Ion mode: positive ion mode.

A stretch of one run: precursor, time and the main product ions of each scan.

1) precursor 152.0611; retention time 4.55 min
mz;Int. %
110.035;11.5
110.043;14.2
125.002;11.9
128.047;15.0
133.102;12.4
134.048;21.7
135.028;46.5
152.058;100.0

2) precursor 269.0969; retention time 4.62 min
mz;Int. %
110.035;11.2
110.069;7.0
111.074;4.0
121.074;8.5
136.062;35.7
137.047;100.0
137.069;7.1
138.051;8.1
222.162;9.4
227.066;3.3

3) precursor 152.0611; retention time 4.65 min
mz;Int. %
125.096;25.7
128.047;22.1
135.027;24.8
135.087;7.1
152.058;100.0

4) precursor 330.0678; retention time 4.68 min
mz;Int. %
97.083;8.1
98.985;8.6
103.087;7.9
136.061;100.0
137.065;12.7
151.008;9.2
164.948;8.9
186.079;9.4
201.077;8.4
257.078;8.6

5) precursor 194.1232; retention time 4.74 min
mz;Int. %
103.054;3.4
107.049;61.0
107.061;8.7
107.064;8.2
108.050;13.7
109.040;3.1
133.068;3.2
135.044;100.0
136.050;19.4
138.065;5.2

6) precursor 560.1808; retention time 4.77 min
mz;Int. %
128.018;11.2
156.012;100.0
157.012;14.7
182.029;33.6
269.056;17.6
270.041;11.8
302.082;18.9
431.123;99.1
432.123;27.5
542.162;22.2

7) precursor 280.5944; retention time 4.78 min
mz;Int. %
84.044;100.0
100.022;19.6
124.039;21.0
128.018;22.2
130.049;53.2
149.024;24.7
156.012;90.8
164.016;24.3
182.026;52.0
268.023;22.3

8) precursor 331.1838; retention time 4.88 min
mz;Int. %
93.071;4.0
103.054;17.7
107.048;3.0
120.081;100.0
120.104;3.6
121.085;12.1
166.086;79.3
167.096;4.7
186.115;8.5
187.124;4.0

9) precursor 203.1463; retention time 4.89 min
mz;Int. %
84.044;18.5
97.970;22.5
125.062;28.1
131.981;33.2
139.087;18.0
140.105;78.7
148.955;17.4
159.969;30.3
176.984;17.4
186.113;100.0

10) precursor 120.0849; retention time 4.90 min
mz;Int. %
77.041;5.1
91.054;18.8
93.070;7.7
94.066;3.1
102.048;4.2
103.055;100.0
104.058;15.4
118.068;3.3
118.085;3.6
120.081;51.0

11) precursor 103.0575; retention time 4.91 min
mz;Int. %
77.038;9.8
78.052;14.5
80.028;9.8
85.008;8.9
96.018;2.6
96.052;15.7
103.055;100.0

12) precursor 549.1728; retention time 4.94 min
mz;Int. %
166.088;30.7
176.012;14.1
193.987;12.6
238.013;16.1
238.024;17.1
250.117;14.6
340.084;22.3
384.094;22.0
385.087;100.0
387.087;14.9

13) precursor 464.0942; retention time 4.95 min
mz;Int. %
136.062;9.0
162.078;25.0
188.058;7.2
192.050;14.5
193.056;3.5
234.062;8.7
252.074;100.0
252.123;4.0
253.076;9.1
253.080;8.3

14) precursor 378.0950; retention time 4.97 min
mz;Int. %
113.000;14.6
120.082;18.2
120.100;11.7
152.057;100.0
152.073;27.9
153.041;26.0
153.059;25.0
166.086;28.6
321.651;11.7
325.070;12.0

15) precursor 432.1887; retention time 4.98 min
mz;Int. %
119.075;16.1
136.064;100.0
166.086;38.5
183.084;17.6
186.085;20.5
269.076;26.8
344.140;17.1
385.073;17.6
422.182;17.1
430.164;36.1

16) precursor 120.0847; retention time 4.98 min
mz;Int. %
91.054;49.2
93.068;28.3
95.048;9.4
103.054;100.0
103.068;15.2
113.958;11.9
117.059;7.4
118.070;22.9
118.087;62.7
120.084;58.6

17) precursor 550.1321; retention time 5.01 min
mz;Int. %
97.029;22.3
112.050;100.0
162.092;10.4
167.043;11.9
287.025;10.4
327.044;13.6
378.043;10.4
416.056;11.6
439.077;20.6
440.073;11.0

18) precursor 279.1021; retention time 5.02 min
mz;Int. %
136.955;26.1
149.024;68.8
153.954;37.9
167.030;23.5
176.984;82.8
201.044;18.9
203.004;17.4
205.015;25.8
219.058;37.9
279.099;100.0

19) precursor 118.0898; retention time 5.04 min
mz;Int. %
84.046;7.8
92.945;9.3
93.075;7.6
94.942;7.3
103.055;18.9
111.032;8.4
114.041;9.9
118.088;100.0

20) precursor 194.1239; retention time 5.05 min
mz;Int. %
105.068;25.0
107.052;28.9
108.051;8.0
120.965;7.1
133.063;40.9
134.068;9.7
135.045;100.0
136.058;8.4
167.054;8.6
194.125;12.3

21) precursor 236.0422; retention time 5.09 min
mz;Int. %
91.054;23.4
120.085;26.0
125.001;100.0
152.990;30.4
175.021;38.0
176.986;98.7
177.058;40.5
177.990;24.0
192.063;44.3
194.997;29.1

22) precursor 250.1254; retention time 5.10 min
mz;Int. %
84.959;29.5
97.004;25.0
107.055;27.3
132.056;25.8
149.099;38.6
153.955;43.2
175.077;43.9
179.974;43.2
193.086;100.0
202.106;47.7

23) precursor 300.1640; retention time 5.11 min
mz;Int. %
130.055;26.3
154.090;92.0
170.070;28.5
171.113;100.0
209.129;27.7
215.985;25.5
237.118;64.9
237.127;58.4
254.151;43.1
283.128;95.6

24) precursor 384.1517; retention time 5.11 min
mz;Int. %
121.077;75.7
130.048;15.6
133.093;12.8
143.080;21.4
187.086;15.3
232.107;39.6
233.110;14.4
245.149;12.5
250.119;100.0
366.988;18.2

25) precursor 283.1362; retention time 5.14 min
mz;Int. %
114.054;16.7
130.050;19.7
135.058;16.3
137.059;33.3
153.041;100.0
154.089;19.0
156.998;13.3
225.097;12.8
236.094;12.8
266.104;25.6

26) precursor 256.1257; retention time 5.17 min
mz;Int. %
85.028;100.0
95.016;22.9
144.101;18.4
148.990;27.7
168.070;29.9
176.988;20.3
182.101;17.0
190.050;27.3
197.042;26.2
208.061;17.3

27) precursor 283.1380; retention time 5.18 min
mz;Int. %
91.054;27.8
119.049;7.3
130.051;19.3
136.062;13.4
137.060;100.0
138.064;7.1
154.089;22.6
220.099;8.5
237.126;9.4
266.105;39.7

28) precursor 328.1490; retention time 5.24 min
mz;Int. %
120.081;22.2
132.081;19.5
166.086;16.7
178.086;17.9
246.118;9.1
264.123;36.6
292.119;49.0
293.123;8.7
310.128;100.0
311.130;11.4

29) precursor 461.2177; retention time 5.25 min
mz;Int. %
157.087;43.9
158.099;35.8
213.139;100.0
213.150;37.4
214.153;48.8
227.159;50.4
252.068;69.1
417.206;80.5
417.233;58.5
461.218;97.6

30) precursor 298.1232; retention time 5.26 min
mz;Int. %
149.044;19.7
153.040;5.6
153.059;6.3
158.071;4.4
166.072;100.0
166.090;14.6
166.093;8.0
167.057;25.6
167.071;17.9
296.199;5.2

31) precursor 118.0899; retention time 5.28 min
mz;Int. %
71.076;2.0
92.049;6.1
98.110;10.2
112.046;7.5
113.970;9.8
118.087;100.0

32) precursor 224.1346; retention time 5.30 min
mz;Int. %
77.037;14.4
91.052;52.9
92.064;15.6
93.070;76.1
94.073;13.7
121.062;22.2
122.068;25.6
164.041;16.1
165.055;100.0
166.059;30.0

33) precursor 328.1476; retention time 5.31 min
mz;Int. %
91.056;11.0
103.053;12.6
120.081;33.7
161.068;12.9
166.085;12.5
178.084;10.3
264.123;34.3
292.120;67.0
293.120;13.4
310.128;100.0

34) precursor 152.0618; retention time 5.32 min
mz;Int. %
92.900;61.1
107.084;100.0
110.035;86.2
110.073;72.2
111.915;30.6
112.130;27.8
120.045;50.0
125.001;61.1
128.048;91.7
135.019;72.2

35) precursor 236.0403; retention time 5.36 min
mz;Int. %
97.007;25.9
122.066;34.3
124.076;19.7
129.069;20.8
145.076;19.7
149.063;31.5
153.953;33.2
175.085;37.1
176.988;100.0
193.031;32.6

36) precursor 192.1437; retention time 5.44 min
mz;Int. %
79.053;9.6
90.046;17.1
103.054;18.3
105.071;85.3
106.076;11.8
107.050;25.1
133.064;100.0
133.080;18.1
134.067;23.3
135.045;38.6

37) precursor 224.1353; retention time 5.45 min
mz;Int. %
91.054;67.5
92.059;12.8
93.070;100.0
94.079;8.8
102.044;8.6
121.064;23.2
161.067;8.6
163.038;25.3
165.056;66.4
165.072;17.2

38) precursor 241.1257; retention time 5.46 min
mz;Int. %
117.062;35.5
118.065;38.4
134.097;47.1
144.079;80.6
144.082;100.0
159.973;20.7
161.110;80.6
161.123;24.8
162.111;34.3
178.093;44.6

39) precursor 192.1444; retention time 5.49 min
mz;Int. %
77.036;9.0
79.054;9.3
91.050;5.7
105.070;100.0
106.073;7.1
122.049;6.5
133.065;83.9
134.071;11.0
135.045;39.2
164.985;7.4

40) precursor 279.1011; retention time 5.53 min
mz;Int. %
136.955;25.4
148.988;29.3
149.023;87.8
153.954;28.5
163.976;23.2
176.984;100.0
179.003;43.0
194.993;49.9
219.058;74.1
232.106;29.0

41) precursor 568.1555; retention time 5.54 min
mz;Int. %
130.051;11.4
170.024;9.9
177.032;35.9
231.047;28.9
288.061;11.7
306.079;27.7
421.090;30.2
550.125;100.0
551.140;28.4
552.128;15.6

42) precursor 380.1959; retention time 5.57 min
mz;Int. %
88.023;21.3
134.028;13.4
149.075;17.0
187.107;14.0
233.093;16.7
250.121;100.0
257.201;11.9
293.905;11.9
348.974;11.9
362.173;61.1

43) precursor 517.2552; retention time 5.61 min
mz;Int. %
104.050;2.2
121.076;41.6
187.087;8.9
232.109;27.1
233.091;5.1
233.113;3.9
250.119;100.0
250.155;6.9
251.121;14.4
251.139;2.8

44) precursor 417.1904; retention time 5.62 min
mz;Int. %
130.050;45.2
156.007;29.6
184.092;45.2
228.129;30.4
276.114;33.0
298.249;32.2
301.111;30.4
306.091;31.3
415.173;35.6
417.184;100.0

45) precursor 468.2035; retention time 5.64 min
mz;Int. %
158.061;100.0
175.085;67.0
178.029;42.7
207.917;32.0
231.078;56.3
242.069;35.9
287.152;42.7
338.194;34.9
342.065;38.8
466.201;81.6

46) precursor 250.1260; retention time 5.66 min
mz;Int. %
91.054;17.5
104.051;10.4
121.076;100.0
130.046;13.3
186.104;12.1
187.080;9.8
187.092;25.5
232.109;34.5
233.114;11.7
233.119;8.3

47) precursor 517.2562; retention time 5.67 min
mz;Int. %
104.050;2.4
121.076;35.5
122.079;2.5
186.103;3.0
187.087;6.3
232.109;24.8
233.093;5.9
233.110;3.3
250.119;100.0
251.123;11.9

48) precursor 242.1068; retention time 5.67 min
mz;Int. %
94.066;45.9
104.050;58.7
129.123;43.1
177.116;36.7
195.079;50.5
198.075;58.7
220.110;34.0
225.165;48.6
226.926;32.1
242.108;100.0

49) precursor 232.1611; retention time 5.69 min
mz;Int. %
85.029;100.0
86.031;3.8
144.103;7.2
173.081;30.2

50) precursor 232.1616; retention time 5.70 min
mz;Int. %
85.028;100.0
86.032;2.1
92.049;2.6
130.051;3.3
144.103;6.8
173.081;28.0
174.082;3.4
187.090;2.2

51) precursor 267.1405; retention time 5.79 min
mz;Int. %
84.045;12.2
91.054;13.1
93.070;6.8
103.054;12.4
121.065;100.0
122.068;9.9
130.050;22.3
138.093;15.2
221.129;16.5
250.107;35.9

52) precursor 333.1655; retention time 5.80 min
mz;Int. %
83.059;24.0
130.064;100.0
132.082;23.3
159.089;86.0
159.101;50.7
170.065;65.3
185.075;38.0
262.075;38.7
299.103;38.7
316.125;32.7

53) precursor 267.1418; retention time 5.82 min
mz;Int. %
84.044;19.0
91.055;7.8
103.055;7.6
121.065;100.0
122.069;10.1
130.051;23.2
138.093;15.0
221.130;13.6
250.109;32.4
251.112;6.7

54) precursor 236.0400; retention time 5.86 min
mz;Int. %
90.949;18.9
103.068;18.9
125.001;47.9
143.069;18.4
152.969;19.4
175.032;24.5
176.986;100.0
177.057;62.7
193.026;51.5
221.166;28.1

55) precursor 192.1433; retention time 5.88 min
mz;Int. %
89.038;6.8
90.046;9.6
91.056;6.2
105.069;47.2
107.050;13.6
118.039;5.2
133.065;100.0
135.045;34.7
135.059;8.0
192.141;36.1

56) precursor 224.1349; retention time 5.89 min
mz;Int. %
91.053;69.3
92.064;18.1
93.069;36.1
103.055;18.4
121.067;34.6
122.071;20.2
145.063;15.1
149.030;19.0
165.055;100.0
224.131;99.4

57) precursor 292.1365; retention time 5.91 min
mz;Int. %
84.043;20.3
91.052;97.3
118.066;66.4
146.062;100.0
146.081;27.3
147.059;20.7
147.070;30.1
163.086;54.3
229.091;32.0
229.097;36.7

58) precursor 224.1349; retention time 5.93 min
mz;Int. %
91.054;55.9
92.059;10.6
93.068;11.5
94.073;10.2
104.057;9.8
121.065;28.6
122.068;12.6
160.108;11.1
165.054;100.0
178.121;21.2

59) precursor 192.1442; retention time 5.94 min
mz;Int. %
89.037;25.5
103.056;20.9
105.069;100.0
105.080;17.0
107.047;17.5
118.042;19.1
133.054;14.2
133.066;87.7
134.068;14.6
135.046;73.1

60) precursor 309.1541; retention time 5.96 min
mz;Int. %
84.047;100.0
110.065;39.8
156.084;50.0
175.119;46.6
194.953;44.3
196.094;63.6
219.098;50.0
233.945;44.3
255.126;45.5
276.888;40.9
